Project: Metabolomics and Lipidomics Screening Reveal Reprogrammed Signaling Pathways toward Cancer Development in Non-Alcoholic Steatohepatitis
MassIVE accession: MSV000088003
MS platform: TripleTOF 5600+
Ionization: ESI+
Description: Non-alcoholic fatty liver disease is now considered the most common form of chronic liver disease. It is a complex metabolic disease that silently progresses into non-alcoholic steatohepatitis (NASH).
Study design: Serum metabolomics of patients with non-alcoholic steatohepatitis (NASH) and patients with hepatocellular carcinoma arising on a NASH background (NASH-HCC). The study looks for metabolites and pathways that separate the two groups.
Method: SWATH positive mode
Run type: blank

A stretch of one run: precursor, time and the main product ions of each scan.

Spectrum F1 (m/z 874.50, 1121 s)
very strong, 70-100%: [544.5211, 560.4841, 616.4487, 668.5043, 676.4130, 857.5759]
strong, 30-70%: [338.6965, 472.5613, 482.5641, 526.5437, 542.5219, 564.4910, 592.5496, 606.4754, 618.4103, 622.4480, 632.4094, 634.4198, 647.5805, 649.5632, 650.5284, 654.5050, 662.4521, 671.4699, 672.4169, 673.4265, 674.4107, 677.4189, 750.3379, 846.4387, 851.4865, 861.4859, 862.5158, 863.5203, 863.6455, 865.4685]

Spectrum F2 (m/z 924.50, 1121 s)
very strong, 70-100%: [918.5956, 921.9962]
strong, 30-70%: [690.3797, 692.3795, 694.3691, 696.3798, 710.3522, 766.3290, 768.3039, 770.3002, 906.2444, 908.2465, 919.5933, 924.5005]
medium, 10-30%: [616.4377, 634.4257, 636.4332, 640.4235, 674.4100, 676.3985, 698.3633, 708.3669, 742.4090, 748.3397, 750.3351, 764.3071, 810.2976, 812.2857, 888.2749, 906.5320, 907.3880, 909.2375, 910.2364, 911.3599, 914.3302, 919.6619]

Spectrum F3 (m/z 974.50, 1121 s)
very strong, 70-100%: [560.4823, 692.3834, 696.3832, 714.3450, 962.6224]
strong, 30-70%: [112.8967, 114.8944, 472.5726, 528.5289, 632.4200, 634.4183, 638.4307, 676.4278, 690.3862, 694.3628, 694.3903, 708.3506, 710.3501, 712.3551, 752.3063, 844.2601, 846.2198, 856.1950, 858.2070, 860.1932, 864.2225, 900.1862, 916.1554, 922.1899, 936.1483, 954.4807, 963.6123]
medium, 10-30%: [468.5746, 828.2683, 842.2615, 904.1806]

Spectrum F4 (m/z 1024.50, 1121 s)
very strong, 70-100%: [712.3478, 1004.0999, 1006.0928, 1006.6593]
strong, 30-70%: [558.4808, 620.4297, 662.4539, 706.3534, 856.2530, 864.2474, 932.1631, 940.1798, 958.1799, 962.1622, 970.1735, 1001.1332, 1003.5262, 1005.1285, 1008.0918, 1008.1307, 1009.5751, 1010.1226, 1011.6573, 1012.0928]
medium, 10-30%: [112.8975, 114.8934, 705.4230, 714.3278, 858.2295, 942.2249, 990.0784, 1006.0015, 1008.6988, 1011.1144, 1021.7859, 1022.0929]

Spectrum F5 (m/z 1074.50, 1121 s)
very strong, 70-100%: [988.0866, 1005.1912, 1050.6991]
strong, 30-70%: [112.8946, 114.8907, 712.3589, 824.7360, 918.1687, 948.1863, 976.1464, 978.1165, 992.0569, 994.1295, 1025.1519, 1052.5355, 1054.7700, 1055.3093, 1056.0940, 1057.6183, 1058.5968, 1072.0839]
medium, 10-30%: [678.4338, 692.3615, 696.3732, 958.1493, 986.1248, 990.1071, 1004.0811, 1006.0690, 1006.1227, 1008.0858, 1060.4586, 1061.6179, 1063.6436, 1071.6174, 1072.6255]

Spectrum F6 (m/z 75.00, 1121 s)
very strong, 70-100%: [59.0480]
medium, 10-30%: [53.0028, 69.0450, 72.0791]
weak, 0-10%: [50.0127, 53.0378, 54.0406, 55.0532, 57.0319, 60.0514, 60.0791, 61.0262, 63.9960, 65.0373, 67.0513, 70.0431, 70.0634, 71.0494, 72.0405]

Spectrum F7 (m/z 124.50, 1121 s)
very strong, 70-100%: [118.0863]
strong, 30-70%: [58.0644, 59.0482, 73.0646]
medium, 10-30%: [59.0718, 65.0384, 72.0798, 77.0371, 91.0530, 93.0562, 108.0777, 114.0892, 120.0818, 121.0303, 121.0883, 122.0962]
weak, 0-10%: [51.0222, 55.0537, 57.0321, 58.0282, 61.0270, 64.9266, 67.0544, 69.0690, 79.0517, 92.0521, 93.0319, 95.0428, 96.0797, 100.0739, 103.0542, 106.0630, 107.0755, 109.0774, 117.0676, 119.0866]

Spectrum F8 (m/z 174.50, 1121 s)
very strong, 70-100%: [158.1552]
strong, 30-70%: [77.0397, 105.0345, 135.0448, 149.0249]
medium, 10-30%: [59.0507, 73.0661, 91.0554, 93.0641, 102.0930, 105.0714, 107.0514, 107.0788, 117.0603, 133.0660, 135.1041, 149.1231, 150.0262, 151.1085, 156.0874, 157.0891, 158.0988, 161.0992, 163.0396, 163.0774, 163.1232, 165.0745, 170.0966, 171.1031, 171.1437]
weak, 0-10%: [95.0859, 112.8969, 121.0988, 123.0834, 153.1311, 159.1585]

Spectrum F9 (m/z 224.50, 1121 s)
very strong, 70-100%: [149.0246]
strong, 30-70%: [161.0981, 205.1612, 220.1847]
medium, 10-30%: [67.0554, 69.0701, 73.0649, 77.0398, 91.0552, 93.0719, 112.8979, 121.0313, 121.0674, 129.0690, 133.1027, 145.1029, 159.0666, 165.0567, 169.0895, 173.0906, 175.1504, 177.0592, 177.1308, 185.1156, 204.1449, 206.1640, 207.1052, 207.1690, 209.1527, 214.0928, 214.2144, 215.1333, 217.1122, 217.1483, 219.1763, 222.1170]

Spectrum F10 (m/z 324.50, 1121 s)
very strong, 70-100%: [163.0749]
medium, 10-30%: [105.0324, 147.0806, 164.0776, 304.2993]
weak, 0-10%: [91.0526, 98.9839, 111.1163, 112.8935, 113.0595, 114.8916, 143.0818, 148.0830, 169.1214, 183.1008, 199.1722, 212.2339, 253.1831, 291.2390, 293.1845, 301.1414, 305.2946, 307.2554, 308.2410, 309.1852, 309.2823, 312.3213, 313.2414, 314.3398, 315.2189, 316.2058, 317.1147, 319.1359, 321.1264, 321.2842]

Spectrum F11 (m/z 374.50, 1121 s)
very strong, 70-100%: [163.0763]
strong, 30-70%: [199.0742, 299.1632]
medium, 10-30%: [105.0340, 149.0236, 164.0793, 257.0756, 365.1377]
weak, 0-10%: [57.0705, 101.0974, 193.1040, 271.1542, 300.1691, 343.1543, 351.1998, 355.0723, 366.1415]

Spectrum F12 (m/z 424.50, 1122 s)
very strong, 70-100%: [399.2543, 400.2553, 421.2363]
strong, 30-70%: [149.0255, 199.0745, 271.1573, 401.2515, 410.3043, 422.2412]
medium, 10-30%: [57.0712, 59.0621, 89.0615, 112.8967, 114.8940, 133.0931, 147.0723, 185.1202, 221.0837, 223.0615, 257.0754, 299.1644, 300.1656, 315.1819, 341.0206, 383.2778, 385.1523, 387.2111, 393.2881, 395.3015, 402.3647, 405.2628, 408.2817, 409.1916, 409.2563, 413.2475, 413.3366]

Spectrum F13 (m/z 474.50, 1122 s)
very strong, 70-100%: [341.0191, 445.1171, 465.2617]
strong, 30-70%: [59.0608, 147.0660, 342.0184, 429.0934, 446.1237, 457.2940, 471.3333]
medium, 10-30%: [112.8944, 133.0854, 177.1130, 207.0308, 221.0855, 227.2013, 262.7585, 281.0541, 336.6966, 340.6937, 343.0173, 359.2079, 369.1250, 399.2534, 430.0976, 431.0859, 447.1175, 448.1114, 456.3614, 458.3068, 460.1699, 461.2287, 462.1508, 465.3359, 466.2636, 472.3457]

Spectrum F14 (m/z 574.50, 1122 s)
very strong, 70-100%: [553.3127]
strong, 30-70%: [554.3120]
medium, 10-30%: [133.0867, 177.1123, 221.0807, 336.6892, 403.1440, 550.6325, 551.6323, 552.2379, 555.2866, 555.3301, 556.3035, 556.3990, 559.3819, 561.3213, 562.3267, 566.3151, 569.2849, 570.3311]
weak, 0-10%: [112.8965, 227.2002, 260.7606, 262.7597, 277.2209, 340.6737, 535.1819, 551.2420, 559.2841, 560.4078, 564.2797, 568.4709, 571.4514]

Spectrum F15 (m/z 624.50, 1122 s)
very strong, 70-100%: [610.1833]
strong, 30-70%: [355.0721, 611.1899, 612.1883, 620.4344]
medium, 10-30%: [221.0864, 281.0565, 356.0705, 357.0718, 603.4108, 613.1887, 621.4449]
weak, 0-10%: [133.0884, 147.0683, 222.0861, 267.0047, 277.2162, 295.1058, 326.9698, 334.6919, 358.0632, 365.1341, 415.0434, 443.1511, 583.3491, 601.2993, 604.4122, 605.4275, 608.3909, 609.3859, 612.3101, 614.1874, 615.1699, 619.3147, 622.4207, 622.4668]

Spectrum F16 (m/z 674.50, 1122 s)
very strong, 70-100%: [664.4588]
strong, 30-70%: [429.0929, 665.4590]
medium, 10-30%: [133.0888, 221.0853, 262.7625, 341.0208, 343.0169, 355.0714, 430.0892, 431.0880, 600.4593, 621.4102, 647.4501, 648.4551, 651.4053, 655.3284, 656.3405, 657.3204, 666.4060]
weak, 0-10%: [177.1131, 320.7056, 381.1083, 654.3604, 664.3560, 666.4641, 667.3081, 668.5564]

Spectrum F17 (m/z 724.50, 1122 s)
very strong, 70-100%: [708.4900]
strong, 30-70%: [381.1127, 708.3598, 709.4300, 709.4871]
medium, 10-30%: [177.1164, 260.7640, 334.6946, 336.6990, 365.1458, 382.1217, 437.2227, 558.5009, 676.4378, 691.4829, 701.2565, 701.4247, 702.4200, 704.2441, 706.4931, 707.4636, 710.4867, 713.4012, 716.4091, 716.5168, 717.3885, 718.3600, 719.4932, 720.4955, 721.3317, 721.4550]

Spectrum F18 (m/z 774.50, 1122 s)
very strong, 70-100%: [437.2047, 752.5272, 758.2237, 759.2272]
strong, 30-70%: [281.0511, 421.2329, 753.4240]
medium, 10-30%: [112.8939, 184.0716, 264.7524, 336.6900, 399.2566, 422.2306, 429.0866, 438.2060, 505.0909, 561.8367, 604.4876, 634.4048, 688.5577, 736.5120, 751.4297, 753.5089, 755.3939, 755.4729, 757.4351, 758.3870, 760.2014, 760.2581, 761.2181, 761.5495, 762.4957, 763.4827, 765.3517, 767.4490, 772.2820]

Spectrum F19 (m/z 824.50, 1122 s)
very strong, 70-100%: [437.2023, 806.5866, 813.5109, 817.4669]
strong, 30-70%: [262.7611, 336.6950, 355.0712, 399.2435, 421.2365, 624.6313, 674.4485, 813.2980, 815.3372, 816.4264, 818.4851]
medium, 10-30%: [546.4990, 558.6277, 571.6266, 610.6490, 628.6340, 629.5763, 631.5836, 737.5881, 770.3304, 802.4839, 805.5514, 806.3773, 807.5969, 808.4481, 813.6879, 817.6334, 818.6959, 820.4263]

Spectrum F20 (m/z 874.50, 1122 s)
very strong, 70-100%: [616.4666, 676.4168, 781.4412, 791.4696, 839.4412, 851.5036, 852.4740, 857.5396, 861.5070, 867.4805]
strong, 30-70%: [227.1989, 484.5531, 486.5473, 537.5692, 539.5712, 544.5241, 592.5677, 594.5505, 618.4316, 632.4256, 645.5688, 658.4315, 666.4766, 668.4854, 670.4968, 671.4528, 678.4083, 710.3625, 772.5270, 794.3671, 853.4305, 858.5245, 860.5047, 861.4348, 868.5540, 869.5699]

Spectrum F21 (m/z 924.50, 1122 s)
very strong, 70-100%: [922.0087]
strong, 30-70%: [690.3912, 706.3562, 708.3549, 782.3013, 906.2781, 918.6002, 919.6008]
medium, 10-30%: [560.4907, 634.4202, 636.4139, 687.4273, 689.4298, 692.3716, 694.3954, 696.3810, 710.3619, 712.3639, 721.3939, 742.4350, 752.3311, 766.3168, 768.3116, 784.3075, 814.3148, 824.2795, 828.2911, 840.2517, 842.2353, 901.5878, 902.4309, 909.2797, 912.4650, 914.5565, 920.4942, 920.5799]

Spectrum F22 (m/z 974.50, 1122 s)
very strong, 70-100%: [914.1659, 918.1510]
strong, 30-70%: [564.4777, 674.4188, 676.4061, 692.3782, 694.3723, 706.3585, 710.3470, 712.3619, 750.3234, 766.2998, 824.2605, 840.2119, 844.2255, 856.2207, 860.1930, 916.1576, 920.1504, 934.1271, 956.1438, 962.1607, 962.6187, 962.6628, 964.1653, 964.6263, 965.5558, 970.5079, 971.8150]
medium, 10-30%: [618.4494, 620.4318, 858.2648, 904.2065, 922.1641, 936.1524, 954.1450]

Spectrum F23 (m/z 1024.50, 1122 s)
very strong, 70-100%: [992.1186, 1006.6553, 1008.0510, 1008.6778, 1010.0618]
strong, 30-70%: [112.8957, 114.8932, 484.5474, 632.4155, 634.4183, 636.4421, 694.3622, 710.3518, 944.2043, 1006.0947, 1006.7106]
medium, 10-30%: [260.7579, 262.7663, 488.5384, 674.3882, 676.3901, 706.3470, 708.3510, 719.4402, 846.2198, 930.1298, 947.2168, 970.1188, 1001.6705, 1003.3384, 1003.4949, 1007.6778, 1011.7346, 1012.0562, 1012.5145, 1015.1335]

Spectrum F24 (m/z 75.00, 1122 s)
very strong, 70-100%: [59.0483]
medium, 10-30%: [53.0013, 53.0377, 60.0484, 61.0278, 69.0451]
weak, 0-10%: [51.0213, 55.0533, 58.0327, 58.8681, 60.0804, 65.0377, 67.0546, 68.0486, 70.0647, 72.0430, 72.0805, 73.0631]

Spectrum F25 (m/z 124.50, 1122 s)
very strong, 70-100%: [118.0854]
strong, 30-70%: [58.0647, 59.0481]
medium, 10-30%: [59.0712, 65.0387, 72.0803, 73.0635, 77.0395, 79.0527, 81.0642, 91.0539, 94.0611, 107.0718, 108.0795, 114.0920, 115.0546, 120.0810, 121.0275, 121.0871, 122.0960]
weak, 0-10%: [51.0233, 55.0532, 67.0519, 68.0451, 70.0645, 89.0625, 92.0478, 93.0368, 93.0551, 102.0925, 103.0514, 106.0668, 109.0110, 116.0608, 117.0682, 119.0899]

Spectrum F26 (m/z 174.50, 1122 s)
very strong, 70-100%: [158.1544]
strong, 30-70%: [77.0394, 105.0353, 135.0453, 135.1043, 149.0238]
medium, 10-30%: [55.0561, 65.0396, 73.0652, 79.0545, 91.0536, 93.0654, 106.0692, 107.0491, 107.0831, 115.0542, 117.0655, 118.0836, 119.0853, 121.0300, 123.0794, 123.1136, 130.0639, 136.0924, 142.0781, 145.0714, 151.1264, 153.0639, 157.0836, 158.1007, 159.0618, 161.1021, 162.0997, 163.0388, 163.0771, 163.1274]

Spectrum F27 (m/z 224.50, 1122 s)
very strong, 70-100%: [149.0228]
strong, 30-70%: [159.0653, 161.0948, 177.0566, 205.1577, 220.1820]
medium, 10-30%: [57.0694, 69.0707, 73.0648, 77.0392, 91.0538, 93.0709, 105.0702, 115.0543, 121.0272, 121.0633, 129.0683, 131.0844, 133.1003, 146.0708, 147.0790, 147.1180, 160.1049, 165.0574, 173.0845, 185.1047, 191.1435, 200.1231, 203.1056, 203.1458, 207.1750, 209.1063, 217.1087, 218.1086, 219.1771, 222.1143]

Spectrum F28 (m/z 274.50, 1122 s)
very strong, 70-100%: [149.0228]
medium, 10-30%: [150.0267, 205.0849, 256.3000]
weak, 0-10%: [57.0700, 121.0284, 161.0973, 201.0481, 203.1070, 221.1202, 235.1665, 270.2835, 270.3108]

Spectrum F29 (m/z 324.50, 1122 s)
very strong, 70-100%: [163.0756]
medium, 10-30%: [105.0337, 147.0797, 164.0775, 304.2954]
weak, 0-10%: [91.0540, 98.9852, 112.8954, 114.8942, 119.0868, 133.0913, 141.0908, 174.9930, 183.1025, 283.1773, 289.1831, 295.2300, 303.1643, 305.3018, 307.2390, 308.2617, 309.2070, 310.3092, 312.3322, 313.2404, 314.3386, 317.1148, 321.1304]

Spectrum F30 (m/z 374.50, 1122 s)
very strong, 70-100%: [163.0763]
strong, 30-70%: [199.0742, 299.1631]
medium, 10-30%: [105.0340, 149.0251, 164.0794, 257.0739, 300.1679, 365.1371]
weak, 0-10%: [57.0701, 101.0970, 143.0094, 200.0775, 227.1305, 271.1548, 343.1552, 355.0745, 366.1411]

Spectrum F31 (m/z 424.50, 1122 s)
very strong, 70-100%: [399.2553, 400.2537, 421.2342]
strong, 30-70%: [199.0734, 271.1582, 299.1636, 300.1702, 315.1844, 401.2606]
medium, 10-30%: [57.0699, 59.0610, 112.8964, 133.0875, 147.0801, 149.0229, 185.1172, 200.0762, 209.1143, 227.1963, 341.0230, 383.2852, 384.2925, 385.2324, 387.2146, 388.1982, 398.2592, 402.3614, 403.2529, 405.2644, 407.1652, 409.1910, 409.2893, 410.3090, 422.2405]
weak, 0-10%: [411.3074, 417.2625]

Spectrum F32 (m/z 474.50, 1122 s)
very strong, 70-100%: [341.0184, 445.1181, 465.2643]
strong, 30-70%: [59.0606, 147.0663, 342.0222, 429.0899, 430.0883, 446.1199, 447.1237, 457.2985, 471.3309]
medium, 10-30%: [112.8963, 133.0855, 149.0520, 207.0329, 221.0843, 227.2012, 262.7533, 281.0500, 295.1073, 338.6867, 343.0114, 359.2127, 369.1198, 399.2472, 431.0883, 433.0903, 443.1421, 451.2551, 458.3107, 462.1496, 463.1533, 466.2634, 468.3078, 472.3408]

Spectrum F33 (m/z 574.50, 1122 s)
very strong, 70-100%: [553.3127]
medium, 10-30%: [133.0880, 221.0851, 227.1998, 262.7566, 281.0534, 437.2080, 447.2564, 512.4171, 550.6260, 551.2047, 554.3137, 555.3148, 558.2903, 559.3809, 560.3801, 561.3126, 563.3375, 563.3972, 569.3580, 570.2790]
weak, 0-10%: [112.8960, 147.0764, 277.2226, 295.1035, 338.6845, 421.2312, 552.2177, 554.3894, 555.2195, 560.2090, 564.5644, 567.2329, 567.2925, 569.4102, 571.4554]

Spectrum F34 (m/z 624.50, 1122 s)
very strong, 70-100%: [610.1855]
strong, 30-70%: [355.0708, 611.1860, 612.1801, 620.4427]
medium, 10-30%: [221.0864, 281.0539, 356.0692, 357.0721, 613.1866, 621.4477]
weak, 0-10%: [147.0672, 227.1992, 264.7557, 267.0056, 277.2212, 295.1016, 297.0702, 338.6924, 358.0665, 415.2497, 482.5735, 601.4268, 602.4521, 603.3612, 603.4171, 604.4165, 608.4044, 609.3272, 611.4022, 614.1906, 614.3401, 615.3831, 619.4122, 621.3632, 622.4468]

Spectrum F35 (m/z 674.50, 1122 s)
very strong, 70-100%: [664.4621]
strong, 30-70%: [429.0928, 665.4722]
medium, 10-30%: [177.1106, 221.0857, 341.0199, 355.0688, 356.0660, 430.0909, 431.0873, 650.4528, 651.4061, 652.3068, 653.3502, 655.3254, 655.4123, 660.3519, 661.4398, 662.3856, 665.3936, 666.3848, 666.4695, 668.4201]
weak, 0-10%: [342.0136, 343.0152, 583.4305, 600.4691, 605.4041, 656.3310, 657.5480, 659.5195, 660.5021]

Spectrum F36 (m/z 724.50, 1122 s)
very strong, 70-100%: [708.4874]
strong, 30-70%: [709.4218]
medium, 10-30%: [260.7588, 262.7599, 264.7547, 336.6870, 338.6822, 365.1366, 381.1034, 382.1175, 560.4921, 644.4939, 692.4182, 702.3813, 702.5190, 704.3605, 705.4124, 706.3550, 706.4752, 706.5969, 707.4327, 709.4950, 710.4235, 710.4823, 711.4727, 712.4857, 713.3967, 715.3278, 715.5167, 717.4191, 718.5004, 718.6367, 719.3738, 720.3489, 720.6181, 724.4927]

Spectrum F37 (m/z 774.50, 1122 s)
very strong, 70-100%: [758.2191]
strong, 30-70%: [437.2087, 752.5255, 753.5179, 759.2070, 760.2158, 760.5717, 761.2105, 761.5903]
medium, 10-30%: [184.0739, 260.7631, 262.7524, 281.0510, 336.6960, 338.7004, 389.2148, 409.1836, 421.2350, 429.0846, 470.5739, 472.5725, 503.1094, 632.4216, 708.3420, 754.3043, 756.4603, 757.4260, 760.5965, 762.2092, 762.5847, 763.2218, 764.5148, 765.4601, 765.5375, 768.4703, 771.3928]

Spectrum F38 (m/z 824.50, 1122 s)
very strong, 70-100%: [437.2054]
strong, 30-70%: [399.2457, 421.2328, 624.6221, 817.4675, 819.4608]
medium, 10-30%: [184.0727, 355.0730, 422.2473, 423.2481, 425.1619, 438.2081, 573.6204, 636.5412, 692.3665, 706.3884, 712.3464, 802.4875, 807.4598, 808.4500, 809.5310, 810.6161, 811.4952, 812.4802, 812.5385, 813.5000, 813.5505, 814.5397, 814.6580, 816.3611, 816.6315, 818.4774, 819.2124, 819.5035, 822.2841, 822.5506]

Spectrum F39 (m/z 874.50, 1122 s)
very strong, 70-100%: [853.5237, 862.5197]
strong, 30-70%: [227.2054, 488.5484, 544.5055, 560.4853, 562.4823, 588.4934, 592.5653, 599.5665, 611.4795, 647.5621, 652.5045, 664.4997, 668.4865, 669.4507, 676.4353, 680.4144, 710.3845, 729.4290, 777.4373, 851.4928, 852.4949, 854.5876, 859.4413, 859.6028, 871.5095]
medium, 10-30%: [177.1112, 486.5595, 579.5413, 659.4506, 675.4438, 678.4068, 698.5732, 861.5832, 872.7037]

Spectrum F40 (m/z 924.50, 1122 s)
very strong, 70-100%: [922.0093]
strong, 30-70%: [692.3766, 918.6040, 919.5964]
medium, 10-30%: [470.5616, 560.4899, 620.4419, 634.4156, 636.4202, 638.4075, 688.3793, 690.3878, 694.3907, 696.3811, 708.3608, 710.3710, 712.3392, 746.4052, 764.3694, 770.3105, 780.3145, 782.3005, 784.2870, 786.2866, 824.2416, 828.2628, 830.2358, 902.1780, 903.4764, 906.2562, 907.2575, 908.2679, 916.2349, 917.5735, 920.2695, 920.5590]
